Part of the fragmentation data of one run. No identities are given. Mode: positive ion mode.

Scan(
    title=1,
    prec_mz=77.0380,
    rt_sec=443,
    mzs=np.array([51.0233,77.0386,53.0389,50.0155,67.0545,55.0182]),
    intensities=np.array([100,36,27,18,2,1])
)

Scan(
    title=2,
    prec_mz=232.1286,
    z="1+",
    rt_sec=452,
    mzs=np.array([185.1201,232.1294,168.0936,214.1434,139.0953,128.0706,215.1021,140.0710,167.1093,174.1275,82.0649,84.0805,161.1279,168.1390,144.1021,129.1024,197.0911,70.0649]),
    intensities=np.array([100,44,12,7,7,6,5,4,3,2,2,1,1,1,1,1,1,1])
)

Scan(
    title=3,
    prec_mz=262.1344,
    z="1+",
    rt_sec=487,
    mzs=np.array([262.1337,84.0808,129.1022,120.0802,244.0952,245.0919,86.0960,70.0652,192.0862,159.1207,72.0810,244.0572,116.0523,92.0775,126.9893,188.0705,203.0802]),
    intensities=np.array([100,1,1,1,1,1,1,1,1,1,1,1,1,1,1,1,1])
)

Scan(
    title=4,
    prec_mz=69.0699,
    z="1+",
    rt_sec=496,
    mzs=np.array([53.0026,69.0701]),
    intensities=np.array([100,48])
)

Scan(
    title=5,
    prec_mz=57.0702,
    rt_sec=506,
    mzs=np.array([53.0025,55.0547]),
    intensities=np.array([100,16])
)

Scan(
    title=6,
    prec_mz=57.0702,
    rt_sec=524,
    mzs=np.array([53.0026]),
    intensities=np.array([100])
)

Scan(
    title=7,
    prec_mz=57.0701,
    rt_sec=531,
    mzs=np.array([53.0026]),
    intensities=np.array([100])
)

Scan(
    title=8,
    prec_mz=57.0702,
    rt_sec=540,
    mzs=np.array([53.0025]),
    intensities=np.array([100])
)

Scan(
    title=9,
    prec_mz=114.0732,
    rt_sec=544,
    mzs=np.array([72.9371,91.0573,90.9476,73.0468,108.9582,72.0808,71.0291,68.0496,86.0712,80.0344,86.0600,79.0209,93.0368,55.0546,104.0819,72.0444,69.0700,96.0809,109.0679]),
    intensities=np.array([100,97,67,23,16,11,6,4,3,3,2,2,2,2,1,1,1,1,1])
)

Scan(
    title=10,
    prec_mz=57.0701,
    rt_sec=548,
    mzs=np.array([53.0025]),
    intensities=np.array([100])
)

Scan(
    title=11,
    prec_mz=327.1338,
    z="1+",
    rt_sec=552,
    mzs=np.array([327.1378,130.0651,310.1064,188.0707,123.0439,217.0500,309.0760,205.0973,250.0856,285.0749,292.1172,175.1229,281.0815,267.0655,163.0386,137.0233,250.1079,107.0491,165.0540,86.0964,70.0652,200.1391,148.1120,84.0810,263.0713,133.0856,89.0596,196.0600]),
    intensities=np.array([100,47,29,19,16,14,10,9,8,8,8,6,6,6,5,5,5,5,4,4,4,4,4,4,3,3,3,3])
)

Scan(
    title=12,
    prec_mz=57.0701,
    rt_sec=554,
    mzs=np.array([53.0026,55.0545]),
    intensities=np.array([100,35])
)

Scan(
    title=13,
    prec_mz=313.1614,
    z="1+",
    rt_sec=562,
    mzs=np.array([313.1609,295.2028,170.1534,240.1007,84.0806,140.0704,295.1577,91.0541,224.1639,81.0698,70.0653,61.9875,140.0041,133.0644,54.9915,61.9911]),
    intensities=np.array([100,3,3,2,2,2,2,2,2,2,2,2,1,1,1,1])
)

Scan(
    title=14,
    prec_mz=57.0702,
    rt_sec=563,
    mzs=np.array([53.0027]),
    intensities=np.array([100])
)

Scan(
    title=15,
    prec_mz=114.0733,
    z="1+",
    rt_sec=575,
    mzs=np.array([91.0573,72.9371,90.9476,73.0468,108.9582,72.0808,68.0497,69.0700,86.0714,55.0546,93.0366,79.0210,81.0004,71.0291,61.0106,109.0679,86.0601,75.0263,62.9900,104.0819,80.0346]),
    intensities=np.array([100,66,38,23,10,8,3,3,2,2,2,2,2,2,2,1,1,1,1,1,1])
)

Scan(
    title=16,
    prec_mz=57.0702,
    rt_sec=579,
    mzs=np.array([53.0026]),
    intensities=np.array([100])
)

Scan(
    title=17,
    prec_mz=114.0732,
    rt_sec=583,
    mzs=np.array([91.0573,72.9372,90.9476,73.0468,108.9583,72.0808,69.0700,68.0495,86.0713,93.0367,79.0210,71.0292,75.0260,109.0680,55.0545,86.0601,91.0012,62.9898]),
    intensities=np.array([100,52,35,23,9,7,4,3,3,2,2,2,2,2,1,1,1,1])
)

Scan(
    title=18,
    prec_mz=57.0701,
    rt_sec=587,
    mzs=np.array([53.0025]),
    intensities=np.array([100])
)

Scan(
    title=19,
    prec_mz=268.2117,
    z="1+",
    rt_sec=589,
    mzs=np.array([136.0620,268.2124,92.0784,250.1089,245.0082,161.1315,52.0426,84.9276,51.0305]),
    intensities=np.array([100,81,54,46,38,35,34,32,28])
)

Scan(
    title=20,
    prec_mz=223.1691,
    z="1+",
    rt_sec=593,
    mzs=np.array([95.0855,223.1675,163.1485,107.0855,109.1015,123.1170,81.0700,205.1591,67.0544,121.1013,179.1185,163.0751,177.0904,200.0754,84.0807,177.1640,149.0960,187.1480,205.0863,83.0857,177.1037,111.0798,93.0701,95.0491,135.1174,149.0605,163.1119,209.0920]),
    intensities=np.array([100,93,54,54,49,47,43,35,22,22,21,18,18,18,16,16,15,15,15,13,13,12,12,11,11,11,10,10])
)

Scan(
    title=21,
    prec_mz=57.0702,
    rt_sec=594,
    mzs=np.array([53.0026]),
    intensities=np.array([100])
)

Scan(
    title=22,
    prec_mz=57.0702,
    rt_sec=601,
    mzs=np.array([53.0025]),
    intensities=np.array([100])
)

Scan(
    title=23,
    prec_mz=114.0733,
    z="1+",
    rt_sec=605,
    mzs=np.array([91.0573,72.9371,90.9476,73.0468,72.0808,108.9582,68.0495,86.0712,79.0210,93.0367,71.0290,86.0600,109.0680,61.0107,81.0002]),
    intensities=np.array([100,43,28,24,7,7,3,2,2,2,2,1,1,1,1])
)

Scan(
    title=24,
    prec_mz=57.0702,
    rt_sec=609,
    mzs=np.array([53.0025]),
    intensities=np.array([100])
)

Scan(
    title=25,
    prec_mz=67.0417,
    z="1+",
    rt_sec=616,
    mzs=np.array([65.0388,53.0026,57.7853,51.2507,56.9652]),
    intensities=np.array([100,38,20,17,17])
)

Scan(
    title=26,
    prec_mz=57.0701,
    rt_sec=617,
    mzs=np.array([53.0025]),
    intensities=np.array([100])
)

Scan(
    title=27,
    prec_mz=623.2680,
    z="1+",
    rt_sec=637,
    mzs=np.array([303.1336,257.1281,285.1232,259.1442,589.3112,303.1687,344.1715,89.0596,480.2144,304.1170,589.8155,87.0441,74.0600,140.1085,275.0542]),
    intensities=np.array([100,51,10,4,4,4,3,3,3,3,2,2,2,1,1])
)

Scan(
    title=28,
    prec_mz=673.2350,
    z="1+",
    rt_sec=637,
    mzs=np.array([353.0989,343.1260,325.1155,182.0811,319.1652,281.1256,166.0861,343.1669,655.2040,337.1748,289.1546,291.1725,166.1332,625.9642,273.1595,129.9974,55.9780]),
    intensities=np.array([100,56,38,8,7,6,4,3,2,2,2,2,2,2,2,2,2])
)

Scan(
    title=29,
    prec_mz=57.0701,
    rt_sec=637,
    mzs=np.array([53.0026]),
    intensities=np.array([100])
)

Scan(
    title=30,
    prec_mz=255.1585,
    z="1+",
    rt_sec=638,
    mzs=np.array([255.1568,173.1323,219.1383,201.1273,209.1528,191.1441,135.0806,237.1473,121.0646,95.0856,81.0698,67.0544,167.1424,93.0700,131.0854,109.1010,183.1168,159.1165,149.1333,107.0856,121.1010,91.0542,209.1350,117.0695,107.0489,83.0485,147.1161,111.0801]),
    intensities=np.array([100,39,38,30,24,19,17,17,17,15,11,8,8,8,7,6,6,6,6,6,5,5,5,4,4,4,4,4])
)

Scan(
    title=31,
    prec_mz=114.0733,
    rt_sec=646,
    mzs=np.array([91.0573,72.9371,73.0468,90.9477,72.0809,108.9582,71.0291,86.0711,79.0209,93.0365,81.0002,68.0496,109.0680,55.0545,61.0106]),
    intensities=np.array([100,27,24,16,5,4,3,2,2,2,1,1,1,1,1])
)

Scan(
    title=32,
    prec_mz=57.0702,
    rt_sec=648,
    mzs=np.array([53.0025]),
    intensities=np.array([100])
)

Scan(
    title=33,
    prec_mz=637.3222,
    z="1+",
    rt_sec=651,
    mzs=np.array([344.1727,637.3226,343.1649,469.2564,512.2379,468.2461,305.1492,619.2659,83.0857,287.1361,567.1644,331.1662,511.2238,140.1384,397.4573,224.9624,58.9076,62.0121,51.9703,343.1278]),
    intensities=np.array([100,92,31,30,26,4,2,2,2,2,2,2,2,2,2,2,1,1,1,1])
)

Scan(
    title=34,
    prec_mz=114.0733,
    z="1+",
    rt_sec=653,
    mzs=np.array([91.0574,72.9372,73.0468,90.9477,72.0809,108.9584,93.0366,71.0291,79.0210,86.0713,68.0496,81.0002,109.0680,80.0344]),
    intensities=np.array([100,26,23,18,5,5,3,2,2,2,2,2,1,1])
)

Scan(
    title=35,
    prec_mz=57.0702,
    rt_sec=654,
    mzs=np.array([53.0026]),
    intensities=np.array([100])
)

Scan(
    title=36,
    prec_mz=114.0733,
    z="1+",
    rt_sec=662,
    mzs=np.array([91.0574,72.9372,90.9477,73.0468,72.0808,108.9583,71.0292,68.0497,86.0712,80.0343,93.0367,79.0210,55.0545,109.0678,86.0600,62.9899,81.0003]),
    intensities=np.array([100,39,25,21,8,6,4,3,3,2,2,2,2,2,2,1,1])
)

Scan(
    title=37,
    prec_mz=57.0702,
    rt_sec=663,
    mzs=np.array([53.0026]),
    intensities=np.array([100])
)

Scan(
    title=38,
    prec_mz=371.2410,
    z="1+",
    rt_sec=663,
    mzs=np.array([371.2400,339.1309,311.0970,89.0598,294.2059,133.0854,147.0654,126.0909,353.1972,312.2147,92.0793,100.0756,129.0544,353.2452,83.0856,86.0963,279.1578,107.0858,125.0970]),
    intensities=np.array([100,3,2,2,1,1,1,1,1,1,1,1,1,1,1,1,1,1,1])
)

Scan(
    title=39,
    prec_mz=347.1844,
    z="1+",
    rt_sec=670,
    mzs=np.array([301.1795,329.1745,347.1879,151.0753,283.1692,259.1685,273.1844,311.1630,95.0856,255.1737,151.1117,165.0906,265.1585,149.0957,237.1632,93.0699,133.1012,319.1880,92.0794,107.0854,241.1580,126.0914,119.0858,287.1382,105.0698,329.1086,329.1385,109.1013]),
    intensities=np.array([100,92,66,59,58,40,34,25,23,22,17,17,16,13,11,10,9,9,9,8,8,7,7,7,7,6,6,6])
)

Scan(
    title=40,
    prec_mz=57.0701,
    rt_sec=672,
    mzs=np.array([53.0025]),
    intensities=np.array([100])
)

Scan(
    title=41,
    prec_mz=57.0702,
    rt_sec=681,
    mzs=np.array([53.0025]),
    intensities=np.array([100])
)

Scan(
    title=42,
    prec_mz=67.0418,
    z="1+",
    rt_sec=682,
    mzs=np.array([65.0387,53.0025,57.1295,51.2483,58.7344,63.0420]),
    intensities=np.array([100,38,22,21,20,19])
)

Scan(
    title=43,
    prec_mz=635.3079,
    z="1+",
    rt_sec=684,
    mzs=np.array([510.2234,635.3052,343.1286,512.2138,387.1295,492.2116,468.2228]),
    intensities=np.array([100,48,17,5,5,2,1])
)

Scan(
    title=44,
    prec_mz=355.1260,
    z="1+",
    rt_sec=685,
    mzs=np.array([323.0999,313.1068,279.1101,271.0959,281.0804,309.1120,297.1209,277.0864,283.0956,285.1117,323.1403,295.0966,92.0788]),
    intensities=np.array([100,36,27,6,5,5,3,2,2,1,1,1,1])
)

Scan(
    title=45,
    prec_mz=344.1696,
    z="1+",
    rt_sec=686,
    mzs=np.array([344.1722,285.1597,271.1447,164.0706,324.1314,165.0746,125.0837,121.0890,294.1179,285.1898,126.0916,333.1344,212.1299,326.1058,226.1416,180.1018,83.0858,94.0868,257.1284,292.3526,270.8531]),
    intensities=np.array([100,22,3,3,2,2,2,2,2,2,1,1,1,1,1,1,1,1,1,1,1])
)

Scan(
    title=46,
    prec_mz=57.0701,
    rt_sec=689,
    mzs=np.array([53.0026]),
    intensities=np.array([100])
)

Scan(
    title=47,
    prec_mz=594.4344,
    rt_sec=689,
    mzs=np.array([344.1709,345.1758,469.2524,470.2606,343.1645,468.2492,66.0370,326.1586,66.0330,325.1551,271.1441,397.2293]),
    intensities=np.array([100,95,49,36,24,11,9,2,1,1,1,1])
)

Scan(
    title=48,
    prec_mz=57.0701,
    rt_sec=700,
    mzs=np.array([53.0025]),
    intensities=np.array([100])
)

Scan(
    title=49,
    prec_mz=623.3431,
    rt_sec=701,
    mzs=np.array([466.2332,591.3169,467.2412,468.2492,343.1643,394.2119,344.1727,51.9153,438.2008,317.1508,301.1542,299.1386,343.1281,315.1329,373.1741,616.2043]),
    intensities=np.array([100,51,31,14,7,3,2,2,2,2,1,1,1,1,1,1])
)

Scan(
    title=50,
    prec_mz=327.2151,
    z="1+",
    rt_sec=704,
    mzs=np.array([327.2124,291.1950,109.1010,147.1171,273.1841,89.0596,143.0038,95.0854,98.0340,210.2218]),
    intensities=np.array([100,12,6,6,5,4,4,4,4,4])
)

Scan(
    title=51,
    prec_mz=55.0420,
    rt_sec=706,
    mzs=np.array([55.0420,53.0389,53.0025,51.0233]),
    intensities=np.array([100,84,38,3])
)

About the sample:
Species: Homo sapiens
Material: stool
Method: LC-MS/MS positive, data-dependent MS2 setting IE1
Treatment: omnivore diet
Extract: wet
Project: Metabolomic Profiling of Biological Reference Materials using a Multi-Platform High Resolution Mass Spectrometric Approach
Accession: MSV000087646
